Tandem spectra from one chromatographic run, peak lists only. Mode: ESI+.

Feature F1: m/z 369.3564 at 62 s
50-100%:
369.3523
10-50%:
161.1358 147.1175 135.1164 326.8875 259.2395 109.0994
0-10%:
243.2048 190.9122 260.2423 292.8887 336.3292 334.8998 341.9703 159.8218 270.0100 125.1375 111.1127

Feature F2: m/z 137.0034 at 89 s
50-100%:
107.0002 116.0050
10-50%:
97.9940 119.0109 134.9760 100.0059 98.9934
0-10%:
125.0097 121.1023 89.9772 107.9979 117.0044 116.9290 110.9908 121.9691 123.9998 131.9586 133.9714

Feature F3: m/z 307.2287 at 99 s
50-100%:
307.2251
10-50%:
230.9610 305.2128
0-10%:
198.1148 243.0238 305.1784 172.0910 109.1010 212.9739 227.8531 162.9733 187.9447 216.9514 231.0611 247.9353 289.8842 292.9660 289.2914

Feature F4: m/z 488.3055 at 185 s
50-100%:
488.2987
10-50%:
470.2841
0-10%:
413.2681 401.6592 250.0838 291.0615 486.2263 279.0617 404.9449 451.7234 334.0397 368.2159 471.2737 99.9860 229.0800 448.0505 485.2086 181.1154

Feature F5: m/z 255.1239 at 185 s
50-100%:
255.1203
10-50%:
253.1409 101.9480 244.1453
0-10%:
136.9318 215.0676 209.0275 169.0989 173.0559 207.0352 180.9225 212.0716 242.7944 234.2399 234.9347 183.0841 152.0621 230.9917

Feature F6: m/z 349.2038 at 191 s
50-100%:
269.1345 347.1853
10-50%:
207.0981 270.1357 145.0994 161.0973 303.1534 247.1462 271.1360 241.1131 311.1669 347.2528 262.1538 193.0972
0-10%:
290.1418 329.1655 310.0093 321.0612

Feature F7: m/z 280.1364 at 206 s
50-100%:
280.1331
10-50%:
252.1395 210.0897 237.1129
0-10%:
123.0846 224.1029 234.1294 238.1180 194.0923 263.1981 203.1091 239.1236 170.1875 198.0811 236.0997 141.0379 263.1711 278.1972

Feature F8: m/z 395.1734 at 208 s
50-100%:
395.1679
10-50%:
207.1001 181.0563 237.0353 165.0493 226.0211 283.1360 317.1642 106.0724 185.0471
0-10%:
228.0755 327.2210 297.1747 131.0864 259.1219 337.1570 227.1026 213.0755

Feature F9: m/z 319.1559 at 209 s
50-100%:
207.1018 319.1527 317.2061 295.1249 162.9778 317.1857 240.9816 255.0963 257.1940 223.0152 241.9920 179.0774
10-50%:
131.0821 162.1398 165.0240 197.0212 197.1300 155.0689

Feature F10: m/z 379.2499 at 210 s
50-100%:
211.0638 289.1044 283.1570 229.0804 363.1544 268.1390 279.1687 175.0493 181.1238
10-50%:
292.1634 125.9894 261.1548 137.0579 159.0778 208.1053 185.0585 223.0790 304.1609

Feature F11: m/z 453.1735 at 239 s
50-100%:
453.1687
0-10%:
373.1784 229.9703 327.1636 345.1974 416.2617 189.0023 341.9876 176.1171 265.0154 181.9923 431.0712 237.1120 291.0953 111.0809 386.9922 367.2234 417.7777

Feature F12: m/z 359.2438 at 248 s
50-100%:
359.2407
10-50%:
279.0990 180.0885 131.0867 357.2085 135.1236
0-10%:
256.7379 324.2008 182.1054 263.9315 198.1432 172.0887 226.9682 319.0981 165.0983 357.1483 234.8072 257.1527

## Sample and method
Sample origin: Cyanobacteria
Mass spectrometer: maXis
Preparation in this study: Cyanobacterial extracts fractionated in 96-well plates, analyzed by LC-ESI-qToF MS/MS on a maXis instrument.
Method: LC-ESI-qToF MS/MS, maXis
Dataset: Cyanobacteria
